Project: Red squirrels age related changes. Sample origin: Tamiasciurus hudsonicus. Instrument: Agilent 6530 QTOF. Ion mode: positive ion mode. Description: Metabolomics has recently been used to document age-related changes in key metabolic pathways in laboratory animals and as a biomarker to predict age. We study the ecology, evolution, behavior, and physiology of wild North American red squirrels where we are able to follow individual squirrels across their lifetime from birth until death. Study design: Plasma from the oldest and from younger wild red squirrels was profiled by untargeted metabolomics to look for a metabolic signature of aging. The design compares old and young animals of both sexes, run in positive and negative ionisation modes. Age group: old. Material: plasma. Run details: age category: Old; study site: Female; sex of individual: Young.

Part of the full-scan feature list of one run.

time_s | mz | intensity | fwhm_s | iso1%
31 | 110.009 | 1.5e5 | 3 | 16
31 | 151.035 | 6.8e4 | 3 | 16
31 | 146.165 | 3.2e4 | 3 | -
32 | 133.098 | 4.4e4 | 2 | 8
32 | 116.071 | 2.0e4 | 3 | 7
32 | 147.113 | 1.9e4 | 2 | -
33 | 702.863 | 7.6e4 | 3 | -
33 | 770.850 | 7.1e4 | 2 | 12
33 | 838.836 | 6.5e4 | 3 | 15
33 | 906.824 | 4.3e4 | 2 | 16
33 | 974.811 | 3.1e4 | 2 | 20
34 | 226.952 | 5.0e5 | 3 | 4
34 | 90.977 | 1.9e5 | 4 | 1
34 | 158.964 | 1.4e5 | 3 | 2
34 | 430.914 | 1.3e5 | 3 | 7
34 | 362.927 | 1.0e5 | 3 | 6
34 | 498.901 | 7.3e4 | 3 | 9
34 | 566.889 | 7.0e4 | 3 | 9
34 | 634.875 | 5.5e4 | 3 | 11
34 | 242.925 | 3.4e4 | 3 | -
34 | 294.939 | 3.2e4 | 3 | -
34 | 420.885 | 2.2e4 | 2 | -
34 | 488.873 | 1.8e4 | 2 | -
35 | 216.922 | 1.3e5 | 2 | 2
35 | 352.898 | 2.0e4 | 2 | -
36 | 206.893 | 2.5e4 | 3 | -
36 | 208.891 | 1.7e4 | 3 | -
36 | 296.065 | 1.8e4 | 2 | -
38 | 151.123 | 2.1e5 | 2 | 7
38 | 198.063 | 3.1e4 | 2 | 9
38 | 176.082 | 2.4e4 | 3 | -
39 | 61.024 | 4.2e5 | 3 | 2
39 | 257.126 | 3.2e5 | 2 | -
39 | 118.066 | 2.8e5 | 3 | 6
39 | 193.133 | 2.0e5 | 2 | 9
39 | 140.047 | 1.7e5 | 2 | 6
39 | 76.058 | 5.4e4 | 2 | -
39 | 121.051 | 4.1e4 | 3 | 4
39 | 223.071 | 2.2e4 | 3 | 10
39 | 136.027 | 1.7e4 | 3 | -
45 | 147.075 | 1.8e4 | 11 | -
45 | 236.996 | 1.6e4 | 4 | 9
46 | 215.014 | 4.9e4 | 4 | 8
52 | 286.122 | 7.5e4 | 5 | 16
52 | 135.004 | 1.6e4 | 9 | -
54 | 118.087 | 5.8e5 | 6 | 6
54 | 72.082 | 4.2e5 | 6 | 5
55 | 217.069 | 8.9e4 | 6 | 8
56 | 204.123 | 1.1e5 | 4 | 11
56 | 148.097 | 2.9e4 | 6 | 8
56 | 130.051 | 9.2e4 | 5 | 7
56 | 130.085 | 8.9e4 | 5 | 7
58 | 158.118 | 1.6e5 | 5 | 10
59 | 204.063 | 1.8e4 | 6 | -
60 | 150.059 | 4.2e5 | 5 | 6
60 | 133.032 | 6.3e4 | 5 | 8
60 | 104.054 | 3.6e4 | 6 | 6
61 | 159.022 | 4.1e4 | 10 | 8
63 | 146.118 | 5.8e4 | 6 | -
63 | 215.018 | 3.5e4 | 6 | 9
66 | 159.029 | 2.4e4 | 6 | 9
71 | 139.053 | 2.0e4 | 10 | -
73 | 130.053 | 7.0e4 | 7 | 8
75 | 129.054 | 1.2e5 | 17 | -
78 | 153.041 | 5.8e4 | 7 | 13
80 | 136.076 | 5.3e4 | 6 | -
81 | 182.081 | 7.6e5 | 6 | 10
81 | 165.055 | 1.2e5 | 6 | 10
85 | 276.101 | 1.8e4 | 8 | 14
92 | 86.097 | 9.4e5 | 12 | 5
92 | 291.070 | 4.1e4 | 38 | 14
92 | 154.084 | 2.2e4 | 10 | 10
93 | 231.084 | 1.6e4 | 9 | 11
97 | 132.102 | 2.2e6 | 12 | 7
98 | 559.152 | 7.2e4 | 30 | 25
99 | 218.138 | 2.4e4 | 6 | 13
103 | 131.075 | 1.4e5 | 6 | -
109 | 293.244 | 2.4e4 | 11 | 20
110 | 153.063 | 2.0e4 | 12 | -
113 | 137.046 | 7.2e5 | 6 | 6
113 | 269.089 | 2.8e5 | 6 | 12
113 | 537.170 | 1.3e5 | 4 | 25
113 | 284.100 | 1.8e4 | 5 | 14
116 | 162.059 | 5.5e4 | 9 | 9
134 | 209.093 | 3.9e5 | 8 | 12
134 | 192.066 | 1.1e5 | 9 | 13
140 | 173.078 | 2.8e4 | 10 | 9
147 | 141.959 | 1.8e4 | 49 | -
154 | 166.052 | 2.5e6 | 7 | 10
154 | 120.049 | 5.2e5 | 7 | 9
154 | 188.033 | 3.1e4 | 7 | 10
154 | 149.026 | 2.1e4 | 7 | 12
189 | 141.959 | 2.0e4 | 164 | -
203 | 220.118 | 5.2e4 | 8 | 11
203 | 242.100 | 2.8e4 | 8 | 12
214 | 146.118 | 2.6e4 | 5 | 9
217 | 169.047 | 3.5e4 | 7 | -
220 | 217.105 | 1.9e4 | 8 | 10
221 | 205.098 | 1.3e6 | 7 | 15
221 | 189.069 | 5.9e5 | 7 | 11
221 | 188.071 | 5.8e5 | 7 | -
221 | 207.220 | 8.4e4 | 5 | -
221 | 227.080 | 3.1e4 | 7 | 15
222 | 411.182 | 4.5e4 | 6 | 30
222 | 409.188 | 2.5e4 | 6 | 35
230 | 215.096 | 2.1e4 | 5 | 14
231 | 139.073 | 2.8e4 | 5 | 8
234 | 157.084 | 2.4e4 | 6 | 10
237 | 220.120 | 2.7e5 | 5 | 13
246 | 309.059 | 5.1e4 | 7 | 13
265 | 211.058 | 1.6e4 | 6 | 10
269 | 147.058 | 2.7e4 | 5 | 14
275 | 114.092 | 3.1e5 | 5 | 9
275 | 136.074 | 1.8e5 | 6 | 7
275 | 227.176 | 7.1e4 | 4 | 14
275 | 249.158 | 4.4e4 | 5 | 15
296 | 202.048 | 3.0e5 | 6 | 9
296 | 180.066 | 2.8e5 | 6 | 10
296 | 105.034 | 8.4e4 | 6 | 8
296 | 381.106 | 1.7e4 | 5 | 24
297 | 261.131 | 1.7e4 | 6 | 13
321 | 263.119 | 4.6e4 | 4 | 15
322 | 125.986 | 3.1e4 | 159 | -
328 | 121.051 | 1.3e6 | 6 | 7
328 | 139.061 | 1.2e6 | 6 | 8
329 | 138.063 | 1.7e4 | 6 | -
346 | 194.085 | 2.6e4 | 5 | -
346 | 216.066 | 1.6e4 | 5 | 14
367 | 305.158 | 1.7e4 | 4 | 14
390 | 160.133 | 3.5e4 | 5 | 10
396 | 251.104 | 2.1e5 | 5 | 13
396 | 273.085 | 2.8e4 | 5 | 16
396 | 233.093 | 2.5e4 | 5 | 15
407 | 197.115 | 9.7e4 | 5 | 9
420 | 121.051 | 7.4e4 | 17 | 7
429 | 349.184 | 2.1e4 | 4 | 15
453 | 283.134 | 1.8e4 | 5 | 24
468 | 147.058 | 1.6e4 | 5 | 12
484 | 393.210 | 2.1e4 | 4 | 19
508 | 197.079 | 1.7e4 | 5 | 11
518 | 182.565 | 1.9e4 | 9 | 6
519 | 366.126 | 1.8e4 | 7 | 47
519 | 283.134 | 3.2e5 | 5 | 20
519 | 343.155 | 4.9e4 | 5 | 23
520 | 329.140 | 6.3e5 | 5 | 20
520 | 715.275 | 4.1e5 | 4 | 42
520 | 311.129 | 2.8e5 | 5 | 20
520 | 369.132 | 2.0e5 | 5 | 21
520 | 285.149 | 1.7e5 | 5 | 20
520 | 267.139 | 1.0e5 | 5 | 20
520 | 364.177 | 9.8e4 | 5 | 22
520 | 712.264 | 4.2e4 | 4 | 86
520 | 239.144 | 3.9e4 | 5 | 20
520 | 265.123 | 2.3e4 | 5 | 22
520 | 539.193 | 2.0e4 | 6 | 61
524 | 269.137 | 2.5e4 | 4 | 13
532 | 437.236 | 2.1e4 | 4 | 22
544 | 331.155 | 6.7e4 | 5 | 21
544 | 303.160 | 4.9e4 | 5 | 20
544 | 371.148 | 3.2e4 | 4 | 21
544 | 366.192 | 2.1e4 | 4 | 23
544 | 285.149 | 1.9e4 | 5 | 20
574 | 481.263 | 2.1e4 | 4 | 26
613 | 525.289 | 1.9e4 | 4 | 22
614 | 185.115 | 4.2e4 | 6 | 9
624 | 229.141 | 2.6e4 | 5 | 13
632 | 229.141 | 2.0e4 | 5 | 12
637 | 190.087 | 2.4e4 | 5 | 15
650 | 922.010 | 3.9e4 | 4 | 22
655 | 121.051 | 1.1e5 | 6 | 7
658 | 211.094 | 8.5e4 | 5 | 9
658 | 171.102 | 3.5e4 | 5 | 11
669 | 223.095 | 2.6e4 | 8 | -
679 | 217.048 | 1.7e4 | 5 | 13
687 | 121.051 | 1.7e5 | 3 | 7
687 | 922.010 | 2.6e4 | 3 | 22
835 | 225.111 | 2.5e4 | 5 | 13
842 | 363.218 | 6.5e4 | 5 | 23
842 | 385.200 | 2.5e4 | 6 | 26
862 | 248.168 | 2.3e4 | 5 | 18
867 | 163.112 | 1.8e4 | 7 | 14
889 | 213.147 | 3.5e4 | 7 | -
890 | 192.139 | 4.4e4 | 5 | 14
909 | 245.079 | 2.1e4 | 5 | 15
913 | 253.142 | 3.1e5 | 5 | 13
913 | 213.149 | 1.3e5 | 5 | 12
913 | 155.571 | 3.7e4 | 5 | 17
913 | 231.159 | 2.2e4 | 5 | 13
913 | 315.112 | 1.8e4 | 5 | -
926 | 158.154 | 2.3e4 | 5 | 11
942 | 179.107 | 5.4e4 | 6 | 13
956 | 274.184 | 2.7e4 | 5 | 16
960 | 266.173 | 3.8e4 | 5 | 17
960 | 244.191 | 3.1e4 | 5 | 16
960 | 226.181 | 2.2e4 | 5 | 17
978 | 250.178 | 2.5e4 | 7 | 19
978 | 228.196 | 5.2e4 | 6 | 15
978 | 282.205 | 5.0e4 | 6 | 17
994 | 277.180 | 1.8e4 | 5 | 21
998 | 409.164 | 2.4e4 | 5 | 26
